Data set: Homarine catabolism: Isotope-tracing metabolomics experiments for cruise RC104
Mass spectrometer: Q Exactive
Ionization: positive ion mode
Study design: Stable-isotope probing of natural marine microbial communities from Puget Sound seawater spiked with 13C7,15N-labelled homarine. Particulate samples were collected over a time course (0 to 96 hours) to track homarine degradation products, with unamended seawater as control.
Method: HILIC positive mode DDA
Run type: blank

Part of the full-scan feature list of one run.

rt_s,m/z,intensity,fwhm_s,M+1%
880,367.0067,1.4e4,11,-
880,409.9313,1.2e4,19,-
880,142.1464,8.6e3,26,-
880,262.0340,7.9e3,32,-
880,506.0404,6.8e3,9,-
880,296.9346,6.7e3,21,-
880,144.1018,6.6e3,26,-
880,168.1576,6.5e3,71,-
880,485.8953,6.4e3,13,-
880,168.1229,6.3e3,13,-
880,152.1280,6.1e3,47,-
880,367.9582,6.1e3,15,-
880,212.2120,6.0e3,20,-
880,192.1746,5.3e3,29,-
881,276.0527,3.6e4,14,-
881,483.8987,3.5e4,22,-
881,651.4980,3.0e4,13,-
881,368.9048,2.9e4,22,-
881,826.8845,2.9e4,16,-
881,577.9714,2.7e4,12,-
881,535.5060,2.6e4,12,44
881,810.9065,2.6e4,12,-
881,179.0095,2.5e4,21,-
881,278.9616,2.3e4,18,-
881,216.0936,1.8e4,54,-
881,482.0005,1.7e4,15,-
881,134.0319,1.4e4,18,-
881,177.9480,1.4e4,32,-
881,827.9456,1.3e4,36,-
881,391.0464,1.3e4,19,-
881,252.0214,1.2e4,16,-
881,462.9779,1.2e4,12,-
881,708.4957,1.1e4,16,-
881,828.8797,9.6e3,24,-
881,204.0004,9.0e3,35,-
881,290.2686,9.0e3,410,-
881,101.0794,9.0e3,68,-
881,370.9018,8.7e3,15,-
881,464.8764,8.1e3,22,-
881,260.9994,7.7e3,10,-
881,187.1263,7.2e3,57,-
881,368.9129,6.6e3,12,-
881,482.0094,6.6e3,9,-
881,736.0277,6.2e3,15,-
881,214.2275,6.2e3,44,-
881,170.0963,5.5e3,7,-
883,143.1542,3.3e4,707,-
883,294.9748,2.7e4,21,-
883,596.9929,2.3e4,14,-
883,598.8921,2.0e4,19,-
883,232.9990,2.0e4,14,-
883,114.5586,1.8e4,38,-
883,231.9944,1.6e4,11,-
883,268.9507,9.9e3,24,-
883,826.9834,9.6e3,13,-
883,251.9152,9.1e3,21,-
883,133.0556,9.0e3,19,-
883,181.1626,8.8e3,64,-
883,484.9602,8.5e3,38,-
883,73.0403,8.3e3,32,-
883,369.9664,8.0e3,29,-
883,112.0759,7.1e3,31,-
883,259.0263,7.0e3,6,-
883,293.9451,6.4e3,15,-
883,275.1752,6.3e3,28,-
883,139.0501,6.0e3,25,-
883,142.9962,5.5e3,21,-
883,238.1800,4.9e3,15,-
884,650.4998,3.8e4,22,-
884,67.0423,1.9e4,755,-
884,125.0710,1.5e4,135,-
884,132.6317,1.2e4,9,-
884,169.1699,1.2e4,133,-
884,714.9481,1.0e4,18,-
884,293.9906,9.1e3,15,-
884,82.5376,8.9e3,22,-
884,621.0340,8.8e3,26,-
884,60.0674,8.1e3,26,-
884,179.1623,7.9e3,59,-
884,150.0266,7.9e3,61,-
884,128.0706,7.4e3,38,-
884,151.0963,6.9e3,49,-
884,249.0346,6.8e3,12,-
885,712.9521,2.9e4,24,-
885,261.0042,2.8e4,35,-
885,235.9502,2.7e4,26,-
885,95.0443,2.2e4,48,-
885,711.9874,2.1e4,14,-
885,94.5459,1.8e4,47,-
885,767.4912,1.7e4,9,-
885,277.9648,1.5e4,26,-
885,765.9931,1.4e4,18,68
885,313.1431,1.3e4,73,-
885,139.9788,8.1e3,31,-
885,599.9540,7.6e3,36,-
885,222.1123,7.5e3,41,-
885,650.9997,7.3e3,9,-
885,336.3257,7.2e3,100,-
885,767.9713,6.9e3,32,-
885,110.0603,6.8e3,61,-
885,190.0497,6.1e3,72,-
885,73.5324,5.2e3,34,-
885,251.0145,5.2e3,11,-
885,171.1377,5.1e3,15,-
886,261.9968,2.8e4,32,-
886,466.9261,2.1e4,19,-
886,256.2632,1.5e4,38,-
886,823.4898,1.4e4,18,-
886,236.0738,1.3e4,71,-
886,195.9586,1.1e4,22,-
886,263.9939,1.1e4,34,-
886,77.0392,9.8e3,16,-
886,173.2012,9.8e3,70,-
886,111.5410,9.3e3,21,-
886,199.1692,9.0e3,98,-
886,825.9857,8.9e3,14,-
886,215.1454,8.5e3,31,-
886,482.9016,7.8e3,28,-
886,264.0132,7.2e3,28,-
886,579.8700,6.8e3,18,-
886,82.0531,6.4e3,58,-
888,219.9779,1.3e4,34,-
888,153.9570,1.2e4,28,-
888,278.0115,1.1e4,28,-
888,223.0051,1.0e4,37,-
888,226.1800,7.6e3,94,-
888,161.1284,5.5e3,31,-
889,245.0271,1.3e4,34,-
889,106.0529,8.9e3,36,-
889,117.1024,8.0e3,161,-
889,256.1653,6.5e3,30,-
890,165.1467,7.2e3,66,-
890,123.0554,6.9e3,21,-
890,107.0607,6.7e3,51,-
890,230.2477,6.4e3,26,-
890,125.0822,6.1e3,22,-
890,213.2816,5.7e3,26,-
890,262.0051,5.6e3,15,-
890,88.0221,5.6e3,24,-
892,204.9948,1.8e4,34,-
892,102.5358,9.7e3,14,-
892,179.0636,7.5e3,172,-
892,141.1134,6.5e3,102,-
893,222.0083,9.4e3,34,-
893,168.1229,6.9e3,16,-
895,130.1591,1.9e4,37,-
895,710.4747,8.5e3,13,-
895,112.0759,6.4e3,19,-
895,99.0921,4.8e3,16,-
895,238.9809,4.7e3,10,-
896,89.0602,7.9e3,367,-
896,142.0862,7.5e3,65,-
896,244.1906,6.8e3,62,-
896,132.1019,6.0e3,26,-
896,171.1378,5.5e3,17,-
898,208.1696,8.7e3,61,-
899,170.0963,6.2e3,16,-
899,229.0721,5.7e3,22,-
899,371.3264,5.6e3,38,-
900,160.1444,6.2e3,50,-
900,882.9643,5.9e3,18,-
902,121.0762,5.7e3,39,-
902,180.1018,5.2e3,17,-
903,492.3234,7.5e3,67,-
903,139.9878,6.6e3,97,-
903,112.0872,5.5e3,29,-
903,144.0655,5.2e3,10,-
903,183.1604,5.0e3,16,-
903,207.0727,4.9e3,20,-
903,100.0509,4.8e3,31,-
905,716.8468,1.6e4,12,-
905,202.0855,1.5e4,12,-
905,585.8751,1.2e4,12,-
905,472.8776,7.1e3,14,-
905,232.1139,6.4e3,17,-
905,195.1227,6.1e3,27,-
905,739.9221,5.7e3,7,-
906,470.8811,2.2e4,16,-
906,700.8687,1.3e4,14,-
906,352.2591,9.1e3,98,-
906,487.9202,8.3e3,10,-
906,831.8395,6.7e3,9,-
906,815.8618,6.7e3,10,-
906,510.8460,5.9e3,11,-
906,506.0409,5.4e3,10,-
906,641.8170,5.3e3,7,-
906,335.9641,5.2e3,7,-
906,96.0529,5.2e3,26,-
908,486.8586,2.9e4,11,-
908,601.8524,2.0e4,13,-
908,371.8646,2.0e4,11,-
908,281.0080,1.2e4,16,-
908,372.9262,1.1e4,11,-
908,602.9141,9.8e3,7,-
908,493.9568,8.8e3,15,-
908,721.8015,7.0e3,12,-
908,606.8071,6.8e3,11,-
908,624.9277,6.3e3,7,-
908,143.0301,5.8e3,13,-
908,160.1807,5.3e3,29,-
909,257.9322,3.0e4,22,-
909,412.8912,2.2e4,15,-
909,520.3549,1.6e4,25,32
909,394.9405,1.5e4,13,-
909,514.8900,1.1e4,10,-
909,493.8825,8.8e3,11,-
909,509.9344,8.2e3,18,-
909,436.8785,6.9e3,20,-
909,223.0501,6.8e3,45,-
909,183.0270,5.8e3,13,-
909,95.0189,5.6e3,21,-
909,400.9574,5.6e3,7,-
910,257.1527,3.5e4,19,-
910,270.1480,2.7e4,14,-
910,322.9462,2.5e4,27,-
910,396.9135,2.4e4,17,-
910,401.8689,1.7e4,17,-
910,222.1195,1.3e4,11,-
910,158.9124,1.3e4,64,-
910,278.8617,1.1e4,30,-
910,400.9115,1.0e4,23,-
910,475.8364,1.0e4,13,-
910,474.8379,9.8e3,25,-
910,477.9051,9.3e3,10,-
910,491.8139,8.7e3,16,-
910,498.9124,8.5e3,13,-
910,422.9716,6.9e3,19,-
910,240.9057,6.8e3,20,-
910,398.9101,6.6e3,7,-
910,488.8540,5.9e3,11,-
910,377.8813,5.6e3,6,-
910,315.9079,5.4e3,13,-
910,312.2295,5.2e3,19,-
910,109.0763,4.8e3,25,-
912,284.1966,3.5e4,520,17
912,304.9955,1.3e4,26,-
912,131.1179,1.2e4,120,-
912,258.9670,1.1e4,89,-
912,519.8449,8.3e3,17,-
912,156.1495,7.0e3,35,-
912,416.8891,6.8e3,26,-
912,340.9195,5.6e3,25,-
912,226.0530,4.9e3,13,-
913,183.9651,2.7e4,53,-
913,417.8466,2.3e4,22,-
913,320.9732,1.8e4,27,-
913,405.9128,1.2e4,23,-
913,396.3945,1.1e4,41,-
913,458.8607,1.0e4,16,-
913,424.9447,9.3e3,19,-
913,428.9887,8.8e3,16,-
913,89.0795,7.9e3,124,-
913,376.8200,7.2e3,20,-
913,301.9374,6.6e3,16,-
913,252.1374,5.6e3,15,-
913,220.9157,4.9e3,12,-
915,285.9635,3.4e4,32,-
915,309.0394,2.0e4,23,-
915,360.9056,1.2e4,45,-
915,382.8368,9.4e3,25,-
915,376.8706,8.8e3,45,-
915,118.1228,6.5e3,48,-
915,344.9281,6.3e3,35,-
916,281.9830,1.1e4,70,-
916,299.9303,8.7e3,17,-
916,480.8425,7.4e3,22,-
916,440.9225,7.1e3,22,-
916,361.9997,6.5e3,16,-
916,144.9343,6.4e3,49,-
916,261.9303,6.0e3,9,-
916,420.9011,5.4e3,13,-
918,217.9405,1.7e4,67,-
918,399.8960,1.2e4,23,-
918,417.8971,1.0e4,44,-
918,324.2166,8.0e3,34,-
918,125.0823,5.7e3,28,-
918,241.9598,5.5e3,42,-
919,199.9300,1.8e4,71,-
919,398.8018,1.1e4,18,-
921,319.8794,2.6e4,48,-
921,395.9152,7.4e3,32,-
921,423.8508,7.4e3,34,-
921,240.9529,6.0e3,17,-
922,364.9446,9.0e3,55,-
922,375.8366,8.7e3,52,-
922,399.8514,6.8e3,41,-
922,132.1020,6.2e3,19,-
924,258.9545,1.5e4,58,-
924,421.8776,6.7e3,18,-
924,242.9524,6.2e3,45,-
924,244.1906,5.3e3,20,-
924,103.0506,5.2e3,10,-
924,416.8630,5.0e3,15,-
925,156.9906,2.8e4,251,-
925,299.9809,2.1e4,61,-
925,315.9585,2.0e4,54,-
925,226.9767,1.2e4,65,-
925,401.9197,9.2e3,40,-
925,187.1263,6.7e3,29,-
925,87.0558,6.6e3,76,-
925,273.9476,5.8e3,22,-
925,371.3266,5.8e3,20,-
925,268.9925,5.5e3,20,-
925,264.8835,5.1e3,23,-
925,300.9443,5.0e3,12,-
926,272.1425,2.1e4,55,-
926,181.1627,1.1e4,7,-
926,439.8284,7.1e3,20,-
926,142.9963,5.7e3,36,-
926,213.2816,5.5e3,16,-
928,379.9377,8.8e3,33,-
928,360.8931,8.6e3,40,-
928,170.0963,5.8e3,16,-
928,128.1071,5.0e3,14,-
930,216.0963,2.1e4,233,-
930,274.9319,1.9e4,55,-
930,94.5472,1.1e4,42,-
930,289.9251,7.0e3,26,-
930,201.9631,5.8e3,19,-
931,195.0250,8.5e3,31,-
931,162.9844,7.1e3,13,-
931,123.0554,6.0e3,22,-
931,112.0872,5.9e3,20,-
931,211.0027,5.4e3,19,-
932,273.8979,1.2e4,76,-
932,325.8835,1.2e4,44,-
932,232.9843,8.6e3,28,-
932,256.9304,7.8e3,26,-
932,109.1014,7.3e3,83,-
932,167.0677,7.0e3,303,-
932,311.9071,5.2e3,16,-
932,88.0221,4.9e3,30,-
934,284.8696,1.0e4,42,-
934,340.8271,8.5e3,61,-
934,101.0794,6.8e3,49,-
935,156.1495,6.5e3,127,-
935,224.9457,6.3e3,55,-
935,226.0530,5.6e3,20,-
937,252.1440,6.4e3,23,-
937,229.0721,5.8e3,31,-
937,216.9065,5.2e3,41,-
938,341.8612,1.4e4,55,-
938,359.8590,7.9e3,47,-
938,167.0494,5.8e3,46,-
938,109.0763,5.5e3,19,-
940,339.8697,2.0e4,84,-
940,204.9129,2.0e4,88,-
940,256.8863,1.4e4,93,-
940,323.8921,9.6e3,81,-
940,155.0871,5.8e3,54,-
940,98.0605,5.0e3,14,-
941,298.9469,3.4e4,73,19
941,343.9708,5.3e3,25,-
943,222.9108,3.0e4,81,-
943,348.9670,6.8e3,71,-
943,422.8934,6.1e3,42,-
944,297.9129,1.5e4,64,-
944,255.8963,8.3e3,80,-
944,305.8940,7.2e3,53,-
944,96.0529,5.5e3,44,-
944,156.9831,5.4e3,17,-
944,100.0509,5.4e3,23,-
945,180.8943,1.7e4,70,-
945,125.0823,7.1e3,23,-
947,180.1090,1.4e4,103,-
947,153.0900,1.2e4,83,-
947,281.9354,1.1e4,39,-
947,400.8855,8.2e3,51,-
947,324.8495,6.5e3,36,-
947,400.9118,5.1e3,7,-
947,338.8357,4.9e3,12,-
948,198.8960,1.7e4,67,-
948,282.9694,1.2e4,66,-
948,239.9189,7.3e3,55,-
948,261.9303,6.8e3,26,-
948,172.9583,4.9e3,13,-
948,222.1123,4.7e3,30,-
950,225.9797,1.1e4,64,-
950,442.8837,7.9e3,60,-
950,179.1623,6.1e3,32,-
950,128.0707,5.6e3,20,-
950,128.1070,5.2e3,22,-
951,238.8883,3.0e4,84,-
951,340.9037,2.1e4,81,-
951,363.8845,1.3e4,17,-
951,102.0223,7.1e3,87,-
951,225.9425,6.4e3,49,-
953,380.9221,7.2e3,57,-
953,436.3418,6.7e3,99,-
953,398.8942,4.8e3,29,-
953,152.1281,4.7e3,22,-
954,314.9244,7.7e3,104,-
954,166.9163,5.8e3,31,-
954,83.0658,5.7e3,90,-
954,300.9440,5.3e3,23,-
956,238.8848,7.7e3,10,-
957,288.8825,7.4e3,57,-
960,257.9204,1.8e4,83,-
960,117.1137,1.8e4,96,-
960,304.8601,1.6e4,84,-
